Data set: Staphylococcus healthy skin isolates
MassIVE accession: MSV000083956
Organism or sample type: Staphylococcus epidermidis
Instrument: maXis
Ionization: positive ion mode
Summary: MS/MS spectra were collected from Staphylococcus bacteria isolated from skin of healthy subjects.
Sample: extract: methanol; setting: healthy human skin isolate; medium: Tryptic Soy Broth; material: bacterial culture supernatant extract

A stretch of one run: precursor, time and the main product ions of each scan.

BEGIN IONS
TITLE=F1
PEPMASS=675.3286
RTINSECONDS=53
675.3286 100
241.1277 14
444.2368 4
658.2930 4
244.1290 4
269.1244 3
243.1345 3
546.2786 2
227.0993 2
344.1789 2
258.1555 2
332.1843 2
659.3115 2
483.2554 2
448.1746 2
547.2857 1
528.2842 1
445.2421 1
357.2089 1
286.1452 1
446.2383 1
511.2501 1
END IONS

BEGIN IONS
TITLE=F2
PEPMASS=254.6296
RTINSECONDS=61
227.1129 100
84.0445 75
253.1093 68
166.0873 52
207.1164 43
175.1228 41
219.1148 37
110.0739 37
96.0801 24
93.0476 23
192.1049 23
210.1150 23
237.1240 22
173.1159 22
195.1085 22
176.1060 20
228.1200 20
228.1773 20
157.1096 20
169.0592 19
188.1165 19
148.1096 19
END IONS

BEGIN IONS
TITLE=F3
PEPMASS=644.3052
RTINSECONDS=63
644.3060 100
244.1636 32
330.1115 15
580.3113 13
230.1103 11
442.2641 7
244.1300 7
266.1177 6
581.3084 5
203.1011 5
583.3242 5
444.2404 4
315.2001 4
226.1536 3
437.2027 3
414.2274 3
331.1185 2
255.1122 2
245.1134 2
245.1615 2
147.1105 2
442.2162 2
END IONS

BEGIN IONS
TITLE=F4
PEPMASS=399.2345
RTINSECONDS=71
399.2332 100
188.0702 22
205.0965 20
197.1293 10
158.0917 7
116.0694 5
175.1154 5
230.1090 3
197.0958 3
229.1090 2
173.1275 2
278.1625 2
173.0912 2
198.1366 2
272.1556 2
156.0703 2
129.1081 2
325.1794 2
382.2082 2
396.6595 2
271.1765 2
206.0880 2
END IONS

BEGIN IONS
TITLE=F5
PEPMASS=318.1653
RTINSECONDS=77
187.0735 100
318.1612 57
159.0772 43
189.1277 29
300.1523 28
254.1502 26
143.1221 21
217.1374 19
173.1216 18
170.0634 18
132.1041 16
316.2033 16
120.0801 16
245.1346 15
203.1156 14
204.1374 14
171.1120 13
184.1107 13
136.0983 12
232.1391 12
225.1254 12
229.0756 11
END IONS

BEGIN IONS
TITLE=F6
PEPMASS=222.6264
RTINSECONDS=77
130.0506 100
175.0903 41
115.0898 40
201.1207 31
221.1006 29
213.1641 23
131.0472 22
147.0834 22
124.0556 20
126.0573 19
84.0451 19
161.1043 19
99.0095 19
133.0613 19
173.1085 19
211.1419 18
213.0715 18
203.1252 16
169.1056 16
206.1240 16
196.1284 15
200.1163 15
END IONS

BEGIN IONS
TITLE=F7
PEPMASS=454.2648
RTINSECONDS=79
454.2653 100
215.1369 71
244.1293 58
229.1535 46
229.1187 20
228.1321 19
211.1080 18
436.2283 13
240.1285 8
147.0782 7
245.1263 5
340.1720 5
254.1440 5
129.1028 5
227.1045 5
279.1425 4
337.1870 4
255.1453 4
116.0670 4
227.0807 4
230.1217 4
130.0505 3
END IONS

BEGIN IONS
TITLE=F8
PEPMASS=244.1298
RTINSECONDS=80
244.1319 100
86.0971 25
130.0504 21
229.1177 20
217.1237 17
227.1343 17
226.1552 15
106.0476 15
146.0622 15
158.1162 15
147.0743 15
242.1300 14
201.1279 13
130.0908 12
197.1270 12
84.0806 12
159.0598 12
217.0767 12
175.1262 12
181.0969 11
228.0577 11
110.0789 11
END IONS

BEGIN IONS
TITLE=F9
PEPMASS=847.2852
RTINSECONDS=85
847.2856 100
244.1276 72
229.1572 51
428.2609 31
807.9742 29
582.3221 29
474.1844 26
328.1259 21
276.1303 21
310.0979 19
428.1813 19
444.2513 18
241.0766 18
445.2483 17
583.3181 17
617.2725 15
331.1496 15
749.3410 14
245.9286 13
749.3113 12
446.2055 12
603.2415 12
END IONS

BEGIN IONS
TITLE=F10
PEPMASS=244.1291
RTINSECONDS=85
244.1311 100
147.0756 33
217.1347 31
227.0994 24
226.1507 22
104.0524 16
229.1206 15
120.0773 12
115.0892 11
170.0301 11
129.0999 10
172.1120 10
197.1281 10
224.1732 10
105.0751 10
147.1046 10
217.0918 10
218.1385 9
197.0951 8
166.0958 8
118.0717 8
187.1402 8
END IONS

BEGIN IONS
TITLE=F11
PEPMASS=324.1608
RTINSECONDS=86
272.1354 100
229.1542 62
183.1450 29
301.1500 26
324.1579 15
273.1338 12
235.1090 12
213.0826 10
175.1118 10
120.0753 9
173.0942 9
230.1542 9
131.0788 9
129.0999 8
219.1530 8
246.1332 8
255.1110 8
310.1506 8
233.0932 7
267.1344 7
173.1311 7
322.1757 7
END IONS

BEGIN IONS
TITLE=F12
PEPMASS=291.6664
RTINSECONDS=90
240.1365 100
215.1389 67
118.0895 45
260.1490 42
129.1026 29
129.0707 29
240.0957 28
245.1494 27
241.1354 23
195.0763 19
212.1049 18
86.0962 17
254.1540 17
283.1482 16
209.1273 15
195.1136 14
158.0580 14
227.1059 14
213.0845 13
284.1576 13
222.1214 13
165.0502 12
END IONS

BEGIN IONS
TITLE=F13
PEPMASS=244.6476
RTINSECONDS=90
217.1330 100
129.1047 79
229.1203 62
84.0819 60
130.0512 53
226.1500 51
147.1150 45
183.1143 40
181.0917 40
130.0864 38
218.1374 38
121.0654 37
86.0987 37
85.0812 36
104.0557 34
199.1097 34
226.1237 31
130.1039 31
227.1395 24
229.0923 23
183.1388 22
159.1024 22
END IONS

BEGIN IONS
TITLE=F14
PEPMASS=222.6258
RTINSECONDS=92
130.0499 100
201.1246 41
115.0856 34
173.1281 27
84.0439 18
213.1585 15
185.1622 12
213.0863 9
131.0560 9
199.1122 9
202.1246 7
196.1320 5
181.0976 5
88.0403 4
101.0696 4
86.0953 3
214.1587 3
102.0538 3
167.0793 3
END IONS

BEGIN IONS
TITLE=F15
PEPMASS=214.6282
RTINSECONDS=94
130.0498 100
115.0871 19
185.1249 15
209.0895 10
157.1307 8
84.0376 7
131.0521 7
170.0548 7
130.0144 7
132.1028 7
186.1720 7
132.0579 7
147.0646 6
211.1456 6
76.0243 6
185.1072 6
169.1079 6
201.1297 6
131.1160 5
201.1024 5
170.1003 5
158.1091 5
END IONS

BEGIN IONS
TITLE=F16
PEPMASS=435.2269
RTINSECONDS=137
435.2254 100
233.1344 39
261.1247 29
169.1323 18
243.1357 15
173.1273 11
187.1084 11
298.1744 11
215.1350 10
314.1701 9
244.1337 9
433.2560 8
234.1362 7
197.1306 6
263.1342 6
235.1208 6
371.2266 6
262.1308 6
221.0936 6
314.2060 5
201.1267 5
169.1016 5
END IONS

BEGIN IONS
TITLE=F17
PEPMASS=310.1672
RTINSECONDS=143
104.0521 100
244.1641 88
310.1671 24
217.1339 19
245.1292 16
226.1526 15
245.1663 12
147.1137 11
129.1013 7
105.0564 6
251.1195 6
120.0796 6
84.0808 4
300.1742 4
218.1289 4
106.0480 4
229.1537 3
227.1437 3
END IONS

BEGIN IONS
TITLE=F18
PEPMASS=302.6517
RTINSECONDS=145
171.1101 100
116.0717 67
143.1179 61
285.1237 48
159.0916 35
233.1275 35
227.1020 32
136.0757 25
283.1099 24
261.1280 24
301.0970 22
132.1040 17
219.0729 13
229.1222 12
197.1218 12
286.1328 11
144.1210 11
169.1329 11
143.0967 11
285.0973 11
294.1550 10
119.0505 10
END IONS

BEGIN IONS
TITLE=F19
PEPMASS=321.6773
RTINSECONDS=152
86.0952 100
212.1015 87
226.1151 85
106.0508 84
171.1126 72
183.1522 61
118.0840 51
143.1213 43
143.1024 29
116.0670 27
229.1532 26
187.1059 25
102.0573 24
268.1654 24
201.1351 22
307.1755 22
280.1656 21
156.0660 21
266.1500 20
254.1682 18
130.0502 18
211.1344 18
END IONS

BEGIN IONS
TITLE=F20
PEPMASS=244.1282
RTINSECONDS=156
121.0637 100
130.0519 84
147.0684 82
196.1268 81
86.0921 78
215.1035 75
215.1374 73
140.0623 68
218.1246 68
132.0984 50
171.9970 49
120.0829 32
181.1765 31
END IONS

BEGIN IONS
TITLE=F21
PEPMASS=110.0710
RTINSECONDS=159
110.0693 100
98.5086 17
93.0447 15
END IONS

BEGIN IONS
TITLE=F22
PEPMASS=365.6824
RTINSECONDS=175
244.1638 100
167.0801 63
229.1526 35
217.1323 34
243.0806 28
215.0831 26
340.1339 18
245.1674 18
245.1287 13
147.1071 9
116.0693 9
221.1044 7
168.0861 7
341.1299 6
230.1512 6
195.0736 6
244.0855 6
226.1543 5
84.0831 5
219.1539 5
104.0548 5
246.1336 5
END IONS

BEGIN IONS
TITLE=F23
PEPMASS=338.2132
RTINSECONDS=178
116.0702 100
237.1331 42
251.1493 17
259.1287 13
110.0706 13
166.0640 12
261.1372 12
171.1136 9
86.0999 7
117.0747 7
143.1204 7
223.1593 7
245.1228 7
162.0765 6
279.1425 6
209.1359 6
220.1050 5
238.1379 5
215.1394 5
164.1162 4
233.1480 4
212.0998 4
END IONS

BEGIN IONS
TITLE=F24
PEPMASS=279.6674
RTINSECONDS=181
120.0791 100
166.0848 88
171.1478 56
199.1393 23
121.0831 15
263.1372 15
197.1275 14
195.1153 11
167.1186 10
167.0872 8
183.1292 8
182.1144 7
198.1287 6
266.1934 6
199.1068 5
213.1177 5
169.1349 5
200.1393 4
166.0379 4
278.1054 4
228.1340 4
266.1668 4
END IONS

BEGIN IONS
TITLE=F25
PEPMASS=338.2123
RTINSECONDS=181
116.0701 100
237.1346 32
261.1336 11
233.1391 10
166.0609 9
220.1050 9
209.1339 9
279.1433 8
120.0803 7
164.1169 7
229.1537 6
223.1554 5
168.0683 5
117.0679 4
238.1477 4
268.1675 4
217.1378 4
231.1366 4
86.0974 4
110.0686 4
86.1089 3
298.1674 3
END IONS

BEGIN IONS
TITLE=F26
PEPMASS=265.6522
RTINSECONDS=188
155.0803 100
256.1453 53
127.0850 34
86.0976 27
132.1028 26
245.1308 20
217.1380 17
252.1334 12
138.0731 11
186.0939 10
121.0667 10
136.0806 10
140.0676 10
227.1612 10
229.1327 9
132.0850 9
141.0751 9
128.0765 8
183.1478 8
109.0810 8
257.1440 8
128.0976 8
END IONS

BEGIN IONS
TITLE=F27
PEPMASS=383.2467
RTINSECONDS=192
244.1272 100
213.1585 36
185.1631 31
169.1323 16
310.2099 15
147.0752 14
227.1050 10
229.1521 9
245.1343 7
130.0475 7
215.1353 6
197.1296 6
183.1371 6
311.2201 6
326.2488 5
245.1150 5
120.0632 5
214.1626 5
244.0747 5
120.0816 4
228.1357 4
335.1738 4
END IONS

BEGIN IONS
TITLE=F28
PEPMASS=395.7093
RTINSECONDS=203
229.1553 100
233.1297 44
261.1195 38
217.1332 36
120.0824 28
212.1012 18
245.1307 17
302.1549 17
155.0820 16
230.1510 16
116.0673 15
286.1666 15
132.1024 15
318.1488 14
136.0717 14
245.1073 11
383.2247 11
234.1335 11
246.1319 11
130.0504 10
342.1862 9
262.1245 8
END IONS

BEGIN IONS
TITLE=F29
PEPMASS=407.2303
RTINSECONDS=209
215.1392 100
193.0975 48
134.0461 25
120.0790 15
216.1396 14
116.0683 13
169.1316 8
194.1042 8
407.2300 8
289.0840 7
137.1053 6
281.1180 6
214.1564 6
240.1296 5
102.0562 4
229.1557 4
171.1581 3
166.0840 3
165.0966 3
120.0527 3
387.1674 3
162.0450 3
END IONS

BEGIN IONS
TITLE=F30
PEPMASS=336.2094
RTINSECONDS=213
120.0812 100
199.1425 41
171.1470 40
132.0983 33
197.1231 28
245.1277 24
195.1173 23
296.1961 18
169.1281 17
279.1768 17
126.0467 14
185.1738 13
326.1720 13
334.1519 11
217.1350 10
174.1122 9
130.0618 9
175.0889 9
184.1291 9
297.1842 9
234.1560 9
325.1762 9
END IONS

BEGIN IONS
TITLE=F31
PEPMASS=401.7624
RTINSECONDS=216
229.1543 100
251.1493 44
364.2298 23
230.1552 12
376.1980 12
116.0701 10
234.1249 9
190.1341 7
252.1554 7
261.1335 6
223.1602 6
249.1002 6
377.2076 6
324.2303 5
86.0934 4
392.2285 4
183.1500 4
234.0986 4
378.1998 4
128.0557 4
166.0657 4
362.1836 4
END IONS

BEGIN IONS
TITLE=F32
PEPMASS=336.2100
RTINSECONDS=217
120.0840 100
132.0981 87
171.1478 87
86.0967 53
314.1767 51
200.1472 39
324.1811 39
87.1000 35
192.0880 31
195.0905 31
245.1282 29
192.1072 29
314.0892 28
207.0781 26
296.1916 26
210.1162 26
146.0970 25
201.0698 25
201.1187 25
247.1567 25
181.1325 24
202.1012 23
END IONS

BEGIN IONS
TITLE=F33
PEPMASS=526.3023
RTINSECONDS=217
526.2997 100
229.1524 34
215.1404 27
395.2290 26
312.1674 24
227.1543 19
413.2198 14
116.0704 11
171.0892 10
158.0788 7
524.2895 7
523.2706 6
228.1560 6
314.1610 6
181.0961 6
284.1746 6
216.1384 6
239.1541 5
396.2226 5
268.1429 5
227.0967 5
299.1749 5
END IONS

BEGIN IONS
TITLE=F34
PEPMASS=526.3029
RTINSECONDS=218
526.3021 100
229.1539 58
215.1384 24
244.1312 18
326.1967 15
312.1641 12
263.1364 12
395.2281 11
255.1423 11
368.1053 10
393.1813 10
183.1499 10
169.1360 10
233.1295 9
195.1127 9
118.0827 8
236.1232 8
396.2182 8
229.1209 8
360.1882 8
427.7437 8
171.0847 7
END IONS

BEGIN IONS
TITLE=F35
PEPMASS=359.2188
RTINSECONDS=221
229.1538 100
166.0612 81
279.1470 73
229.1273 45
244.1259 36
116.0691 34
230.1528 32
249.1372 29
277.1244 27
325.1453 25
293.1179 22
346.1508 22
229.0886 20
237.1390 20
259.0725 19
318.9922 19
345.1440 19
234.1255 19
227.1406 18
297.1255 18
294.0737 18
132.0966 17
END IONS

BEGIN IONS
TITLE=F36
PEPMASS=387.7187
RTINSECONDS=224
229.1529 100
129.1033 14
230.1548 13
285.1278 12
302.1612 11
215.1204 10
86.0869 9
132.1047 9
250.1206 9
147.0762 8
275.1686 8
326.2040 8
201.1314 8
340.2344 7
188.1390 7
227.0887 7
116.0649 7
197.1176 7
131.0358 7
267.7407 6
238.1222 6
112.0915 6
END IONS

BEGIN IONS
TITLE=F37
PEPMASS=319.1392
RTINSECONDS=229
319.1407 100
277.1300 31
218.1154 15
232.1145 9
132.0804 9
214.0944 9
157.0763 8
231.1283 8
164.0514 7
211.1087 7
120.0453 6
275.1534 6
264.1110 6
140.1476 6
317.1599 6
183.0903 5
273.1244 5
278.1252 4
136.0688 4
233.1358 4
304.2915 3
END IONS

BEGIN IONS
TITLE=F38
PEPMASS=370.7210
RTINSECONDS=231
244.1261 100
273.1951 72
301.1908 39
147.0770 32
226.1103 23
239.1734 23
245.1322 18
302.1926 16
241.1115 15
147.0620 15
128.0538 14
163.0762 14
370.7206 14
324.0627 12
273.1547 12
227.0842 12
130.0544 12
169.1364 11
197.1439 11
275.2026 11
160.1019 11
196.0885 11
END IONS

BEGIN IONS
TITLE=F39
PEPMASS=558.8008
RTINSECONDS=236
148.0606 100
445.1741 75
346.1076 68
229.1541 60
247.1289 58
231.0808 57
360.1942 53
446.1743 37
187.1161 28
200.1357 25
263.1392 23
417.1880 23
149.0657 22
230.1574 22
244.1390 21
360.1541 20
211.1793 18
188.1169 18
245.1111 17
116.0626 17
239.1732 17
333.1302 16
END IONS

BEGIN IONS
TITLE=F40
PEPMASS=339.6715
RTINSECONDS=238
325.1381 100
116.0709 91
258.0627 28
326.1494 28
231.1292 24
211.1302 23
259.0620 23
257.0770 20
183.1441 19
209.0933 12
240.0430 11
241.0431 11
187.0676 11
304.1356 10
159.0409 10
292.1139 10
191.0770 9
254.0919 9
280.1840 9
240.0768 9
324.1686 9
143.1094 9
END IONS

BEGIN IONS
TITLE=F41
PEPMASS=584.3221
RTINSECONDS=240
326.2099 100
231.1236 79
259.1202 79
211.1438 59
469.2529 53
183.1473 46
327.2059 37
356.1723 34
360.1874 28
229.1515 27
116.0695 20
230.1064 19
470.2531 19
357.1724 16
245.1160 15
232.1294 14
230.1545 13
344.1825 13
260.1160 12
227.0993 12
244.1293 11
441.2629 11
END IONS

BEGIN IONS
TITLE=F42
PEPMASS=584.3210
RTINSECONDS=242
326.2036 100
469.2546 83
231.1220 73
211.1427 66
344.1754 54
230.1125 49
259.1171 47
229.1612 41
183.1463 39
244.1282 39
470.2419 36
245.1232 35
327.2048 34
356.1672 34
360.1972 33
166.0874 27
213.1545 25
455.2769 24
184.1562 21
260.1146 21
325.1895 21
227.1004 19
END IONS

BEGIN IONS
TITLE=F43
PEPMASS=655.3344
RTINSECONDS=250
129.1018 100
229.1485 81
652.3839 75
230.1549 65
244.1299 62
245.1095 62
86.0936 59
317.2203 58
418.2623 55
287.1344 53
229.0560 49
189.1194 47
274.1158 46
326.1961 46
159.0887 45
200.1371 44
269.1197 43
197.1615 41
341.1806 41
271.1361 39
488.2451 38
169.1370 37
END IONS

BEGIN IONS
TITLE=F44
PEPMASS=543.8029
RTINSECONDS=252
116.0707 100
233.1362 49
229.1548 45
211.1430 21
337.1682 21
245.1196 15
386.1749 14
207.1104 13
261.1148 12
117.0700 10
337.1306 9
283.1036 9
223.1054 8
234.1374 8
326.1981 8
230.1574 8
505.2567 8
217.1329 7
388.1814 7
478.2433 6
196.0803 6
184.0817 6
END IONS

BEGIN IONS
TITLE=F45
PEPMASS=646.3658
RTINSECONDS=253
360.1939 100
229.1564 72
646.3640 38
263.1343 37
361.1914 29
116.0683 23
245.1168 19
395.6927 16
230.1091 15
243.1103 14
259.1835 14
644.0155 13
291.1356 13
217.1396 13
446.2271 12
428.2621 12
177.0832 12
339.1770 12
486.1763 11
196.1216 11
532.2718 11
187.1095 11
END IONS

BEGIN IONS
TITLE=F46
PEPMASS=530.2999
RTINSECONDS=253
530.2957 100
229.1543 85
116.0666 30
227.1214 30
294.1330 24
300.1667 24
442.1498 22
147.0916 21
243.1196 20
345.2317 19
381.1510 17
202.0844 17
259.1077 17
277.1519 17
230.1539 16
299.1425 16
467.1210 16
271.1123 16
211.1507 15
368.1480 15
177.1074 15
452.2025 15
END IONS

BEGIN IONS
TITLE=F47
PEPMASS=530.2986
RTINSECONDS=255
229.1515 100
530.2947 64
230.1182 50
116.0748 48
377.2333 47
376.2197 44
323.1721 38
300.1381 37
301.1503 34
415.2024 33
511.2036 33
295.1716 30
352.1283 29
257.0494 28
399.2142 28
169.1061 28
272.0630 28
132.1010 27
349.1913 26
428.2273 26
238.0760 26
253.1390 26
END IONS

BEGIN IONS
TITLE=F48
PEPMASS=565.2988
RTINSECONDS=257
193.0987 100
231.1133 98
230.1115 96
344.1804 85
221.0925 77
101.0750 68
171.1516 67
227.1117 53
230.1592 45
455.2639 37
447.2164 35
198.1206 34
326.2231 34
199.1464 31
331.1560 31
307.1251 30
245.1207 30
468.2490 29
469.2462 29
160.1231 27
217.1315 27
235.1112 26
END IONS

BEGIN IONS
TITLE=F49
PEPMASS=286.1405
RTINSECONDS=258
286.1438 100
185.0674 18
167.0701 18
167.0399 17
241.1068 15
129.0376 13
238.0855 13
241.0043 10
123.0413 9
211.1033 9
267.1909 9
188.0609 7
196.0627 6
262.9639 3
END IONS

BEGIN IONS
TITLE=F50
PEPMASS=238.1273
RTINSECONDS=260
238.1248 100
163.0734 41
206.1131 21
109.1046 20
105.0325 17
161.0596 15
95.0775 13
193.1104 12
194.0031 12
196.9456 12
197.1281 12
111.0508 8
215.0140 5
END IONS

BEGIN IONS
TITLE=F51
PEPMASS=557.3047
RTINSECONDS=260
245.1163 100
360.1816 45
229.1586 31
215.1345 27
246.1111 23
554.3341 19
263.1223 19
186.1212 18
326.2002 18
539.0624 18
360.1118 18
318.0013 17
406.1964 16
260.1479 15
101.0658 14
116.0723 14
200.1434 14
281.1718 14
322.1241 14
331.1785 14
361.1906 13
374.1178 13
END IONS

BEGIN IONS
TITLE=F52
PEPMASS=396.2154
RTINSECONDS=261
229.1551 100
353.1387 44
325.1392 24
116.0692 12
183.1459 11
258.0584 11
132.1047 10
211.1460 10
394.1591 7
251.0880 6
230.1586 6
240.0566 6
256.0672 6
257.0595 6
363.0356 5
86.0932 5
342.2330 5
355.1355 5
286.1289 5
282.1034 5
179.0463 5
117.0740 4
END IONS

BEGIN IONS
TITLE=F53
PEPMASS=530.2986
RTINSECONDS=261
229.1514 100
200.0727 32
300.1423 30
299.1421 28
230.1521 25
271.1519 23
200.0509 19
201.0753 19
201.1111 19
313.1014 17
302.1446 16
245.1326 14
286.1718 13
172.0815 13
188.0450 13
350.1645 12
366.2127 12
268.1475 12
272.1581 12
498.6982 12
420.1571 12
175.1012 11
END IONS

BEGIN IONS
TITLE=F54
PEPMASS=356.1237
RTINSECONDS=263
356.1227 100
310.1140 65
185.0696 48
195.0507 37
338.1158 30
312.1114 25
340.2096 23
196.0945 21
311.0861 20
313.3347 20
116.0663 19
196.0643 19
213.1172 18
244.1633 18
310.1439 18
130.0498 17
204.1258 17
153.1473 16
259.2121 16
153.0852 15
212.1742 14
280.1172 14
END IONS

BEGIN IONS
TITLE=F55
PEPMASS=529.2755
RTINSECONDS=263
229.1522 100
116.0709 28
230.1584 25
273.1374 18
200.0731 17
155.0823 16
302.1480 15
299.1324 12
201.1246 11
181.0965 10
443.0469 10
188.0262 9
252.0714 9
394.0801 9
172.1172 9
244.1268 9
198.1232 9
344.1862 8
225.0943 8
301.1329 8
311.1737 8
188.0450 7
END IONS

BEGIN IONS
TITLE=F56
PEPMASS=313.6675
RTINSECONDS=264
273.1347 100
116.0710 54
301.1299 37
206.0571 24
231.1232 21
188.0428 17
274.1392 12
302.1315 10
231.0840 6
275.1436 6
211.1497 5
117.0735 5
189.0786 5
217.1292 4
189.0518 4
163.0559 4
259.1172 3
183.1519 3
205.0696 3
175.0658 3
END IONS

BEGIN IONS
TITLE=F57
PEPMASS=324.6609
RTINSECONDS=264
167.0626 100
183.1528 90
206.0586 85
244.1298 82
188.0399 73
324.6595 56
116.0521 45
256.0938 41
116.0689 40
233.1818 40
137.1290 39
273.1152 39
286.2808 39
185.1634 38
301.1308 38
185.0711 34
208.1198 33
288.9855 33
212.0319 31
229.1543 30
312.9977 30
244.0808 29
END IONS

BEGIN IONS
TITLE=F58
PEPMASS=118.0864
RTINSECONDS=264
118.0852 100
117.9616 13
118.0325 11
118.0617 7
118.1114 7
END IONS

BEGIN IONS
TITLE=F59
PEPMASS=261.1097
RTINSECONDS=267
242.2194 100
220.1118 66
223.2397 28
END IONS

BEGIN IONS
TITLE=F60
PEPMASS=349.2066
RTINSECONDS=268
229.1534 100
259.1162 81
313.1999 47
230.1475 43
231.1182 43
203.0600 42
289.1693 36
260.1242 34
86.0929 33
111.0906 31
237.1216 31
333.3116 29
285.0806 29
321.1208 29
347.1968 29
295.2237 28
248.0750 27
259.0769 27
289.2420 25
325.1191 24
238.0639 23
247.0356 23
END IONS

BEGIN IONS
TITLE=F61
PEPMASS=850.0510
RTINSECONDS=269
807.9971 100
850.0487 54
245.1053 33
549.2329 33
175.9882 28
237.9626 27
675.9609 24
244.0936 22
645.0034 22
538.2345 19
699.2532 19
764.8668 19
311.1033 18
696.0453 18
712.3715 18
789.3550 18
360.1958 18
297.1647 17
288.0702 17
632.2117 17
807.7520 17
648.5175 17
END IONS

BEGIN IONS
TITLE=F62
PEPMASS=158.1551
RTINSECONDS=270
158.1569 100
130.0676 25
99.0641 24
END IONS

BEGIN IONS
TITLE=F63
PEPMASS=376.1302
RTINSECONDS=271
330.1223 100
167.0645 85
162.0640 51
195.0550 43
331.0675 43
195.1537 40
227.0941 39
331.1172 39
183.1164 38
243.0652 38
289.0553 36
102.0477 36
225.1193 34
374.0583 34
265.1040 34
229.1519 33
185.0684 30
215.0714 30
315.2166 30
359.0876 29
359.2202 28
227.0587 26
END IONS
